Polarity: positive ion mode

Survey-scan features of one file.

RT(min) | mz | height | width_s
3.53 | 615.405 | 9.2e3 | 2
3.53 | 521.942 | 4.3e3 | 2
3.54 | 171.148 | 1.5e4 | 3
3.54 | 882.892 | 7.3e3 | 2
3.54 | 601.582 | 6.0e3 | 2
3.54 | 825.463 | 4.2e3 | 2
3.55 | 198.937 | 3.8e3 | 5
3.56 | 678.974 | 2.2e4 | 2
3.56 | 678.373 | 1.9e4 | 2
3.56 | 847.710 | 1.4e4 | 2
3.56 | 679.175 | 1.1e4 | 3
3.56 | 686.162 | 9.3e3 | 2
3.56 | 686.564 | 6.9e3 | 2
3.56 | 853.462 | 4.1e3 | 2
3.56 | 857.198 | 4.0e3 | 2
3.56 | 815.437 | 3.8e3 | 2
3.56 | 648.769 | 1.6e4 | 2
3.56 | 686.360 | 9.6e3 | 2
3.56 | 630.296 | 4.5e3 | 2
3.56 | 685.965 | 4.4e3 | 3
3.56 | 286.200 | 4.3e3 | 2
3.56 | 640.784 | 4.1e3 | 2
3.57 | 279.092 | 7.8e3 | 90
3.57 | 528.308 | 6.9e3 | 3
3.57 | 547.284 | 4.8e3 | 2
3.57 | 365.188 | 3.9e3 | 2
3.58 | 599.073 | 6.6e3 | 2
3.58 | 598.822 | 5.1e3 | 3
3.60 | 725.844 | 1.1e4 | 2
3.60 | 717.863 | 9.7e3 | 2
3.60 | 559.793 | 6.8e3 | 2
3.60 | 734.328 | 6.6e3 | 2
3.60 | 736.830 | 6.6e3 | 2
3.60 | 970.418 | 6.5e3 | 2
3.60 | 471.913 | 5.7e3 | 1
3.60 | 737.346 | 5.5e3 | 2
3.60 | 745.717 | 4.4e3 | 2
3.61 | 489.557 | 6.3e3 | 2
3.61 | 559.542 | 5.6e3 | 2
3.61 | 236.168 | 4.4e3 | 2
3.61 | 998.500 | 3.8e3 | 3
3.61 | 725.555 | 4.4e3 | 5
3.62 | 149.058 | 1.0e4 | 3
3.64 | 371.264 | 5.9e3 | 22
3.64 | 745.419 | 4.0e3 | 2
3.64 | 456.187 | 1.7e4 | 2
3.65 | 596.311 | 5.3e3 | 3
3.65 | 703.575 | 8.6e3 | 23
3.67 | 177.952 | 3.7e3 | 26
3.68 | 688.044 | 6.2e3 | 2
3.68 | 884.673 | 3.8e3 | 3
3.69 | 547.781 | 1.0e4 | 2
3.69 | 676.872 | 3.8e3 | 2
3.70 | 656.842 | 5.5e3 | 3
3.70 | 788.210 | 4.2e3 | 3
3.71 | 657.015 | 5.6e3 | 2
3.71 | 593.333 | 5.1e3 | 2
3.71 | 788.012 | 4.2e3 | 3
3.72 | 904.168 | 4.7e3 | 2
3.72 | 913.407 | 3.9e3 | 3
3.72 | 903.910 | 3.7e3 | 2
3.73 | 632.953 | 4.3e3 | 2
3.74 | 885.077 | 3.9e3 | 2
3.74 | 337.226 | 5.8e3 | 2
3.75 | 485.240 | 5.6e3 | 2
3.76 | 326.084 | 5.8e3 | 2
3.76 | 801.651 | 4.1e3 | 2
3.76 | 641.722 | 4.0e3 | 2
3.77 | 914.496 | 1.4e4 | 2
3.77 | 772.915 | 7.6e3 | 2
3.77 | 752.408 | 3.9e3 | 3
3.77 | 914.094 | 2.2e4 | 2
3.77 | 914.295 | 2.2e4 | 2
3.77 | 761.743 | 1.7e4 | 2
3.77 | 913.892 | 1.6e4 | 3
3.77 | 773.164 | 1.2e4 | 2
3.77 | 761.587 | 1.2e4 | 20
3.77 | 914.696 | 7.9e3 | 2
3.77 | 913.695 | 6.8e3 | 2
3.77 | 768.073 | 5.8e3 | 2
3.77 | 768.237 | 5.7e3 | 3
3.77 | 921.686 | 4.9e3 | 2
3.79 | 686.574 | 4.7e3 | 3
3.79 | 572.313 | 4.1e3 | 2
3.79 | 572.481 | 4.1e3 | 3
3.80 | 505.720 | 1.9e4 | 2
3.80 | 686.772 | 5.2e3 | 3
3.80 | 855.403 | 4.3e3 | 2
3.80 | 686.973 | 3.9e3 | 3
3.80 | 177.948 | 3.7e3 | 4
3.81 | 839.442 | 5.0e3 | 2
3.81 | 231.907 | 4.7e3 | 57
3.82 | 204.173 | 4.2e3 | 3
3.82 | 802.426 | 8.2e3 | 2
3.82 | 780.551 | 5.7e3 | 24
3.83 | 676.797 | 1.6e4 | 2
3.83 | 657.824 | 8.9e3 | 2
3.84 | 583.298 | 6.3e3 | 2
3.84 | 688.376 | 4.9e3 | 2
3.84 | 732.555 | 4.2e3 | 12
3.85 | 758.568 | 1.5e4 | 24
3.85 | 844.455 | 5.5e3 | 3
3.85 | 398.761 | 4.9e3 | 26
3.85 | 828.746 | 4.6e3 | 2
3.85 | 844.208 | 3.9e3 | 2
3.86 | 754.891 | 4.7e3 | 3
3.87 | 239.966 | 5.7e3 | 28
3.88 | 255.942 | 9.8e3 | 77
3.89 | 773.410 | 4.3e3 | 5
3.89 | 808.588 | 4.0e3 | 4
3.90 | 724.394 | 4.4e3 | 3
3.93 | 650.551 | 4.2e3 | 2
3.94 | 239.962 | 4.7e3 | 3
3.95 | 785.592 | 8.3e3 | 3
3.96 | 785.579 | 6.8e3 | 3
3.96 | 942.170 | 5.9e3 | 4
3.96 | 724.529 | 3.7e3 | 8
3.96 | 782.564 | 8.7e3 | 26
3.96 | 883.601 | 4.4e3 | 2
3.97 | 831.564 | 4.6e3 | 2
3.97 | 239.966 | 5.4e3 | 4
3.97 | 787.601 | 4.7e3 | 21
3.97 | 979.997 | 3.9e3 | 2
3.97 | 980.256 | 3.9e3 | 2
3.98 | 784.581 | 6.7e3 | 20
3.98 | 797.057 | 4.4e3 | 2
3.98 | 797.166 | 4.0e3 | 3
3.98 | 712.358 | 9.0e3 | 2
3.98 | 712.107 | 6.2e3 | 2
3.98 | 784.585 | 6.1e3 | 9
3.98 | 883.533 | 4.0e3 | 2
3.98 | 783.571 | 4.0e3 | 20
3.98 | 688.597 | 3.9e3 | 4
3.99 | 760.584 | 2.3e4 | 26
3.99 | 841.390 | 4.5e3 | 4
3.99 | 592.813 | 4.0e3 | 2
3.99 | 721.390 | 3.9e3 | 3
3.99 | 831.498 | 3.8e3 | 4
4.00 | 786.599 | 1.1e4 | 25
4.00 | 714.378 | 1.8e4 | 2
4.01 | 556.710 | 5.2e3 | 3
4.01 | 695.633 | 4.6e3 | 2
4.01 | 556.914 | 4.0e3 | 2
4.01 | 316.055 | 1.1e4 | 2
4.02 | 412.778 | 3.9e3 | 22
4.03 | 660.096 | 5.3e3 | 2
4.03 | 659.845 | 4.2e3 | 2
4.03 | 785.585 | 4.1e3 | 6
4.04 | 563.532 | 3.8e3 | 2
4.04 | 738.055 | 1.5e4 | 2
4.05 | 414.337 | 7.6e3 | 2
4.05 | 808.588 | 4.0e3 | 5
4.07 | 609.132 | 1.9e4 | 2
4.07 | 608.933 | 1.9e4 | 3
4.07 | 761.167 | 1.4e4 | 3
4.07 | 609.335 | 1.1e4 | 2
4.07 | 609.533 | 5.3e3 | 3
4.08 | 760.909 | 1.7e4 | 3
4.08 | 608.730 | 1.2e4 | 3
4.08 | 846.948 | 4.7e3 | 3
4.12 | 296.117 | 5.4e3 | 2
4.13 | 299.111 | 5.4e3 | 3
4.14 | 833.470 | 6.7e3 | 2
4.14 | 830.447 | 7.5e3 | 2
4.15 | 833.715 | 5.5e3 | 2
4.16 | 771.076 | 1.1e4 | 2
4.17 | 375.233 | 4.1e3 | 2
4.19 | 213.145 | 3.8e3 | 3
4.21 | 471.183 | 2.3e4 | 2
4.21 | 357.137 | 3.7e3 | 3
4.22 | 261.110 | 3.7e3 | 3
4.27 | 479.141 | 2.3e4 | 3
4.27 | 247.244 | 1.6e4 | 2
4.27 | 439.165 | 3.9e3 | 3
4.29 | 202.215 | 1.3e4 | 2
4.29 | 290.073 | 7.6e3 | 4
4.29 | 398.342 | 1.1e4 | 2
4.32 | 987.988 | 4.9e3 | 2
4.32 | 987.745 | 3.9e3 | 2
4.35 | 199.183 | 1.2e4 | 3
4.35 | 262.236 | 9.8e3 | 3
4.35 | 255.942 | 8.9e3 | 2
4.37 | 255.945 | 9.0e3 | 2
4.38 | 761.591 | 4.3e3 | 14
4.39 | 586.618 | 3.7e3 | 2
4.42 | 255.945 | 8.9e3 | 2
4.43 | 239.966 | 6.4e3 | 16
4.47 | 255.942 | 9.2e3 | 5
4.48 | 901.708 | 8.1e3 | 3
4.48 | 902.210 | 4.0e3 | 3
4.48 | 901.957 | 6.7e3 | 4
4.48 | 901.580 | 6.5e3 | 3
4.49 | 901.832 | 8.2e3 | 3
4.51 | 318.876 | 8.0e3 | 1
4.51 | 280.096 | 5.4e3 | 1
4.53 | 927.343 | 7.0e3 | 4
4.53 | 927.468 | 6.5e3 | 4
4.53 | 927.214 | 6.1e3 | 2
4.53 | 927.098 | 5.2e3 | 3
4.56 | 557.218 | 8.3e3 | 2
4.58 | 255.945 | 1.1e4 | 8
4.59 | 90.506 | 3.8e3 | 11
4.60 | 255.942 | 9.8e3 | 3
4.60 | 287.173 | 6.2e3 | 3
4.62 | 301.074 | 7.2e3 | 5
4.62 | 367.136 | 4.5e3 | 3
4.62 | 316.246 | 4.2e3 | 2
4.64 | 255.945 | 1.0e4 | 3
4.64 | 250.177 | 9.9e3 | 7
4.65 | 194.156 | 6.7e3 | 3
4.65 | 231.907 | 5.3e3 | 59
4.67 | 279.092 | 9.5e3 | 59
4.70 | 271.184 | 9.2e3 | 3
4.72 | 247.173 | 4.3e3 | 3
4.73 | 292.150 | 1.4e4 | 3
4.74 | 292.153 | 1.6e4 | 3
4.75 | 156.041 | 7.3e3 | 164
4.75 | 236.999 | 4.5e3 | 96
4.77 | 147.035 | 3.8e3 | 183
4.78 | 260.166 | 1.3e4 | 3
4.82 | 255.942 | 1.0e4 | 8
4.83 | 355.263 | 9.3e3 | 2
4.85 | 239.966 | 7.1e3 | 23
4.86 | 309.130 | 8.0e3 | 2
4.86 | 475.240 | 4.7e3 | 2
4.86 | 365.275 | 3.8e3 | 2
4.90 | 130.966 | 2.3e4 | 172
4.90 | 255.945 | 1.1e4 | 9
4.91 | 126.989 | 4.2e3 | 29
4.92 | 231.250 | 8.4e3 | 3
4.96 | 344.220 | 3.7e3 | 3
4.97 | 288.291 | 8.2e3 | 7
4.97 | 299.197 | 4.1e3 | 2
4.98 | 245.080 | 4.5e3 | 4
4.98 | 385.304 | 4.4e3 | 2
5.00 | 232.927 | 6.7e3 | 189
5.01 | 126.989 | 4.3e3 | 28
5.01 | 241.982 | 1.7e4 | 2
5.01 | 188.918 | 9.3e3 | 1
5.01 | 151.035 | 6.5e3 | 124
5.01 | 280.095 | 3.8e3 | 4
5.02 | 255.945 | 1.1e4 | 11
5.02 | 184.002 | 1.1e4 | 203
5.02 | 254.246 | 7.4e3 | 3
5.03 | 272.933 | 8.2e3 | 176
5.04 | 239.966 | 6.8e3 | 2
5.07 | 194.156 | 7.0e3 | 3
5.08 | 215.092 | 4.2e3 | 107
5.09 | 231.907 | 5.4e3 | 48
5.10 | 244.264 | 8.2e3 | 3
5.10 | 208.943 | 4.9e3 | 157
5.10 | 320.104 | 4.4e3 | 3
5.11 | 535.204 | 1.4e4 | 3
5.11 | 218.151 | 4.7e3 | 146
5.13 | 134.117 | 4.3e3 | 174
5.14 | 294.239 | 4.0e3 | 3
5.14 | 272.257 | 4.0e3 | 3
5.16 | 214.252 | 1.9e4 | 3
5.16 | 350.986 | 4.7e3 | 4
5.16 | 236.999 | 4.2e3 | 20
5.16 | 348.989 | 5.0e3 | 4
5.17 | 158.960 | 9.1e3 | 131
5.17 | 274.185 | 4.6e3 | 3
5.20 | 256.299 | 6.4e3 | 2
5.20 | 288.287 | 4.2e3 | 3
5.20 | 255.942 | 1.0e4 | 5
5.20 | 334.294 | 5.3e3 | 3
5.22 | 230.246 | 2.3e4 | 2
5.22 | 228.270 | 4.7e3 | 3
5.23 | 344.279 | 9.4e3 | 2
5.23 | 714.983 | 7.6e3 | 3
5.23 | 126.994 | 4.1e3 | 4
5.24 | 272.936 | 7.4e3 | 3
5.25 | 73.532 | 3.8e3 | 188
5.27 | 238.216 | 5.7e3 | 3
5.28 | 255.945 | 1.1e4 | 8
5.28 | 462.342 | 1.4e4 | 2
5.28 | 847.050 | 5.0e3 | 3
5.28 | 839.865 | 4.9e3 | 3
5.28 | 484.324 | 4.6e3 | 2
5.28 | 846.851 | 4.1e3 | 3
5.29 | 839.267 | 6.3e3 | 3
5.29 | 847.250 | 3.7e3 | 3
5.29 | 839.459 | 6.9e3 | 3
5.29 | 839.662 | 5.8e3 | 3
5.31 | 239.966 | 7.1e3 | 14
5.32 | 174.127 | 2.3e4 | 3
5.32 | 298.274 | 1.1e4 | 3
5.32 | 320.254 | 4.7e3 | 3
5.33 | 82.014 | 5.1e3 | 270
5.34 | 324.235 | 1.7e4 | 2
5.35 | 168.028 | 3.8e3 | 4
5.36 | 255.945 | 1.1e4 | 2
5.41 | 255.942 | 1.1e4 | 2
5.41 | 453.170 | 6.6e3 | 3
5.41 | 437.193 | 2.1e4 | 3
5.41 | 272.936 | 7.2e3 | 3
5.41 | 415.210 | 7.2e3 | 3
5.41 | 461.272 | 4.1e3 | 2
5.42 | 786.597 | 4.0e3 | 13
5.42 | 255.945 | 1.1e4 | 53
5.43 | 126.993 | 3.7e3 | 2
5.44 | 429.368 | 1.8e4 | 2
5.44 | 346.199 | 1.6e4 | 3
5.44 | 476.220 | 2.2e4 | 2
5.45 | 238.109 | 2.1e4 | 3
5.45 | 325.139 | 6.1e3 | 2
5.45 | 159.077 | 6.0e3 | 2
5.45 | 307.127 | 5.6e3 | 2
5.45 | 482.324 | 4.5e3 | 3
5.47 | 126.994 | 4.5e3 | 2
5.47 | 168.026 | 3.9e3 | 7
5.49 | 370.293 | 5.3e3 | 2
5.49 | 337.233 | 4.3e3 | 5
5.49 | 293.209 | 4.6e3 | 4
5.49 | 468.304 | 4.2e3 | 3
5.49 | 126.991 | 4.1e3 | 3
5.51 | 457.232 | 5.6e3 | 3
5.51 | 88.953 | 1.5e4 | 3
5.51 | 198.941 | 1.3e4 | 3
5.51 | 316.056 | 1.0e4 | 1
5.51 | 188.918 | 8.1e3 | 1
5.51 | 280.100 | 6.9e3 | 2
5.51 | 273.956 | 5.9e3 | 3
5.52 | 167.012 | 1.6e4 | 127
5.52 | 539.208 | 1.1e4 | 3
5.53 | 236.999 | 4.1e3 | 15
5.53 | 318.301 | 1.5e4 | 4
5.53 | 258.278 | 5.9e3 | 1
5.53 | 531.266 | 4.2e3 | 2
5.54 | 272.200 | 1.4e4 | 2
5.54 | 256.168 | 3.8e3 | 3
5.55 | 239.969 | 6.6e3 | 2
5.56 | 459.378 | 5.7e3 | 3
5.58 | 126.989 | 3.9e3 | 5
5.59 | 455.385 | 7.0e3 | 3
5.60 | 123.040 | 1.0e4 | 305
5.60 | 239.966 | 7.2e3 | 5
5.61 | 382.316 | 1.3e4 | 3
5.61 | 175.132 | 6.9e3 | 3
5.62 | 253.633 | 1.3e4 | 3
5.62 | 104.107 | 1.3e4 | 3
5.63 | 283.282 | 5.8e3 | 3
5.63 | 300.288 | 5.7e3 | 3
5.63 | 490.286 | 5.4e3 | 3
5.64 | 396.310 | 6.8e3 | 3
5.65 | 246.129 | 6.0e3 | 4
5.65 | 452.274 | 4.8e3 | 3
5.67 | 350.252 | 5.1e3 | 5
5.68 | 494.322 | 1.8e4 | 2
5.68 | 266.638 | 6.0e3 | 3
5.69 | 239.966 | 7.0e3 | 5
5.70 | 126.994 | 4.0e3 | 8
5.72 | 306.297 | 7.3e3 | 3
5.72 | 401.229 | 3.8e3 | 3
5.73 | 384.242 | 1.0e4 | 3
5.73 | 253.271 | 5.9e3 | 3
5.74 | 149.059 | 7.8e3 | 3
5.76 | 126.991 | 4.0e3 | 19
5.76 | 416.337 | 1.3e4 | 3
5.77 | 447.179 | 9.0e3 | 3
5.77 | 474.258 | 6.9e3 | 3
5.77 | 490.223 | 6.4e3 | 2
5.77 | 311.257 | 4.7e3 | 3
5.77 | 434.266 | 4.7e3 | 3
5.78 | 245.615 | 8.3e3 | 3
5.78 | 325.197 | 4.4e3 | 3
5.79 | 242.285 | 1.7e4 | 3
5.79 | 627.532 | 3.8e3 | 83
5.80 | 284.295 | 1.0e4 | 3
5.80 | 494.553 | 4.7e3 | 2
5.80 | 258.650 | 4.1e3 | 3
5.80 | 516.305 | 1.9e4 | 3
5.80 | 578.277 | 7.9e3 | 3
5.80 | 308.614 | 5.8e3 | 4
5.82 | 239.966 | 6.9e3 | 19
5.82 | 258.278 | 6.7e3 | 3
5.83 | 255.193 | 1.9e4 | 3
5.83 | 304.301 | 1.1e4 | 3
5.84 | 277.236 | 7.0e3 | 3
5.84 | 322.292 | 4.4e3 | 3
5.85 | 231.907 | 4.6e3 | 2
5.85 | 321.263 | 1.5e4 | 3
5.85 | 325.197 | 6.6e3 | 3
5.85 | 256.299 | 4.5e3 | 2
5.86 | 511.156 | 1.5e4 | 3
5.86 | 527.131 | 9.4e3 | 3
5.86 | 237.002 | 3.8e3 | 2
5.87 | 246.125 | 1.1e4 | 16
5.87 | 284.295 | 1.1e4 | 3
5.88 | 478.293 | 9.9e3 | 3
5.89 | 415.353 | 1.4e4 | 3
5.90 | 502.292 | 2.3e4 | 3
5.90 | 361.273 | 8.5e3 | 6
5.91 | 279.647 | 1.6e4 | 3
5.91 | 542.320 | 8.4e3 | 3
5.91 | 61.008 | 6.2e3 | 173
5.92 | 112.978 | 1.1e4 | 191
5.92 | 291.646 | 9.4e3 | 3
5.92 | 379.193 | 4.3e3 | 3
